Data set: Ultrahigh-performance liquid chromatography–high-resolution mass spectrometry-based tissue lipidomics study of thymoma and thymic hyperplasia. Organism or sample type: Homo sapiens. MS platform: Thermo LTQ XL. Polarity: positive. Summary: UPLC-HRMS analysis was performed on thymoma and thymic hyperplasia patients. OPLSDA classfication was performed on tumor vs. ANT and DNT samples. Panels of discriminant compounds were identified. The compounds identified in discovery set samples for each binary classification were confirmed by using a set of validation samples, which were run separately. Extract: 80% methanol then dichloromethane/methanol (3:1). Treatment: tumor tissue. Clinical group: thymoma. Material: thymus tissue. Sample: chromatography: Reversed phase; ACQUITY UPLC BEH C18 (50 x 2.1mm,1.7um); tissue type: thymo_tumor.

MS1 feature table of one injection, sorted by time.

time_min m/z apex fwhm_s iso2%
6.13 702.576 1.8e4 12 -
6.13 703.210 1.8e4 7 -
6.13 768.578 1.7e4 19 -
6.13 703.921 1.7e4 10 -
6.13 703.987 1.7e4 12 -
6.13 704.147 1.4e4 11 -
6.13 703.192 1.3e4 10 -
6.15 703.425 3.6e4 12 -
6.15 703.798 2.8e4 12 -
6.15 703.844 2.7e4 13 -
6.15 742.533 2.3e4 14 -
6.15 704.131 1.5e4 11 -
6.15 704.771 1.4e4 9 -
6.15 200.100 1.4e4 8 -
6.15 703.183 1.4e4 12 -
6.15 704.861 1.4e4 11 -
6.15 704.213 1.4e4 8 -
6.15 704.189 1.3e4 9 -
6.15 704.830 1.3e4 13 -
6.15 705.414 1.3e4 7 -
6.15 703.242 1.2e4 9 -
6.16 175.896 6.4e4 15 -
6.16 703.432 4.7e4 9 -
6.16 198.231 4.3e4 7 -
6.16 703.452 4.3e4 6 -
6.16 703.730 3.7e4 10 -
6.16 703.363 3.1e4 12 -
6.16 704.434 2.9e4 8 -
6.16 703.301 2.2e4 13 -
6.16 703.948 1.9e4 12 -
6.16 704.375 1.7e4 9 -
6.16 703.962 1.6e4 12 -
6.16 703.145 1.5e4 7 -
6.16 704.004 1.5e4 8 -
6.16 703.199 1.3e4 10 -
6.16 903.594 1.2e4 6 -
6.18 703.647 9.8e4 11 -
6.18 703.664 9.7e4 13 -
6.18 704.640 5.7e4 15 -
6.18 703.738 4.3e4 12 -
6.18 728.519 1.6e4 12 -
6.18 752.557 1.5e4 10 -
6.18 788.529 1.4e4 11 -
6.18 704.347 1.4e4 10 -
6.18 704.222 1.3e4 10 -
6.19 703.502 8.4e4 12 -
6.19 703.708 4.8e4 12 23
6.19 707.581 3.4e4 15 -
6.19 703.827 2.8e4 12 -
6.19 703.277 2.0e4 9 -
6.19 1066.849 1.8e4 11 -
6.21 703.488 6.6e4 8 18
6.21 776.579 3.3e4 6 -
6.21 888.594 3.1e4 7 -
6.21 774.547 2.6e4 7 -
6.21 837.608 2.0e4 7 -
6.21 707.518 1.3e4 10 -
6.21 794.608 1.3e4 6 -
6.22 863.644 3.1e4 7 -
6.22 371.265 2.2e4 12 -
6.22 852.557 1.9e4 17 -
6.24 704.540 3.8e4 4 -
6.24 754.536 1.9e4 4 -
6.24 812.614 1.3e4 5 -
6.25 732.592 3.9e4 7 -
6.25 185.377 2.8e4 8 -
6.27 732.583 5.3e4 24 -
6.27 812.541 3.5e4 11 -
6.27 732.611 2.2e4 7 -
6.27 762.047 1.5e4 7 -
6.28 782.780 3.5e4 18 -
6.28 782.109 2.7e4 7 -
6.28 817.554 1.8e4 10 -
6.28 618.453 1.4e4 12 -
6.28 732.506 1.4e4 11 -
6.29 783.686 4.7e4 14 -
6.29 782.302 4.2e4 14 -
6.29 782.339 4.2e4 4 -
6.29 783.703 3.3e4 18 -
6.29 785.560 3.2e4 5 -
6.29 782.852 3.0e4 10 -
6.29 782.967 2.8e4 4 -
6.29 783.068 2.7e4 4 -
6.29 782.172 2.3e4 11 -
6.29 783.798 2.2e4 6 -
6.29 776.255 2.0e4 11 -
6.29 755.053 1.7e4 18 -
6.29 736.566 1.4e4 9 -
6.29 283.450 1.4e4 11 -
6.29 836.541 1.3e4 12 -
6.31 804.549 1.1e5 12 -
6.31 195.645 1.0e5 15 -
6.31 818.603 7.6e4 10 -
6.31 195.896 5.1e4 16 -
6.31 783.696 4.5e4 8 -
6.31 783.728 4.2e4 10 -
6.31 898.536 3.4e4 10 -
6.31 783.739 3.2e4 10 -
6.31 783.759 3.1e4 12 -
6.31 786.594 3.1e4 9 -
6.31 821.527 3.1e4 8 -
6.31 785.120 2.8e4 11 -
6.31 766.526 2.8e4 11 -
6.31 781.575 2.7e4 11 -
6.31 782.163 2.6e4 6 -
6.31 782.930 2.5e4 14 -
6.31 782.978 2.3e4 10 -
6.31 813.545 2.0e4 13 -
6.31 783.184 2.0e4 4 -
6.31 784.928 1.9e4 6 -
6.31 732.491 1.9e4 8 -
6.31 785.092 1.7e4 6 -
6.31 783.266 1.7e4 9 -
6.31 1145.841 1.2e4 5 -
6.32 782.324 4.4e4 11 -
6.32 782.860 4.1e4 11 -
6.32 782.265 4.0e4 13 -
6.32 782.827 3.7e4 12 -
6.32 782.275 3.5e4 12 -
6.32 782.229 3.5e4 7 -
6.32 782.892 3.4e4 12 -
6.32 782.213 3.3e4 5 -
6.32 783.827 3.3e4 6 -
6.32 174.018 3.0e4 6 -
6.32 782.918 2.9e4 9 -
6.32 782.146 2.9e4 6 -
6.32 782.196 2.4e4 9 -
6.32 782.939 2.3e4 10 -
6.32 785.288 2.2e4 7 -
6.32 785.013 2.0e4 9 -
6.34 782.663 1.3e5 8 27
6.34 782.477 1.0e5 14 -
6.34 782.403 6.4e4 8 29
6.34 195.770 4.9e4 10 -
6.34 782.314 3.4e4 16 -
6.34 782.879 3.2e4 12 -
6.34 782.204 2.9e4 11 -
6.34 794.061 2.6e4 13 -
6.34 782.950 2.3e4 10 -
6.34 782.179 2.2e4 7 -
6.34 783.140 1.9e4 6 -
6.34 783.125 1.8e4 9 -
6.34 241.580 1.7e4 11 -
6.35 782.445 8.8e4 12 -
6.35 782.389 6.3e4 14 -
6.35 820.523 4.7e4 12 -
6.35 782.332 4.3e4 14 -
6.35 782.253 4.0e4 12 -
6.35 783.849 2.7e4 10 -
6.35 783.110 2.1e4 10 -
6.35 801.541 2.0e4 8 -
6.37 782.428 8.8e4 10 21
6.37 782.710 8.7e4 8 25
6.37 783.390 3.2e4 7 -
6.37 782.188 2.5e4 13 -
6.37 784.802 2.4e4 14 -
6.37 899.540 2.3e4 11 -
6.37 788.968 2.0e4 13 -
6.37 783.174 1.8e4 11 -
6.38 782.468 9.2e4 10 -
6.38 722.512 8.1e4 12 -
6.38 200.095 5.6e4 19 -
6.38 783.673 5.3e4 13 -
6.38 782.291 4.9e4 10 -
6.38 808.688 3.3e4 12 -
6.38 707.585 1.9e4 18 -
6.38 866.521 1.6e4 9 -
6.38 283.839 1.3e4 31 -
6.40 814.548 1.6e4 12 -
6.40 787.581 1.6e4 14 -
6.41 808.461 3.2e4 9 -
6.41 782.303 2.8e4 7 -
6.41 176.686 1.9e4 8 -
6.43 198.857 2.7e4 10 -
6.43 200.091 2.7e4 15 -
6.43 732.618 2.6e4 10 -
6.43 846.539 1.9e4 27 -
6.43 200.102 1.8e4 7 -
6.43 704.635 1.8e4 11 -
6.43 183.141 1.7e4 24 -
6.43 808.927 1.6e4 7 -
6.44 904.589 9.5e4 11 -
6.44 830.565 4.7e4 11 -
6.44 811.610 4.7e4 8 -
6.44 703.500 2.4e4 10 -
6.44 809.692 2.4e4 6 -
6.44 743.578 1.9e4 10 -
6.44 755.555 1.7e4 9 -
6.44 176.797 1.5e4 11 -
6.44 808.851 1.5e4 9 -
6.44 198.979 1.5e4 10 -
6.45 928.589 8.4e4 11 -
6.45 202.149 5.0e4 12 -
6.45 783.489 3.6e4 5 -
6.45 703.653 3.5e4 10 -
6.45 885.617 2.9e4 10 -
6.45 782.725 2.5e4 6 -
6.45 732.511 2.5e4 12 -
6.45 202.400 2.4e4 12 -
6.45 703.691 1.9e4 7 -
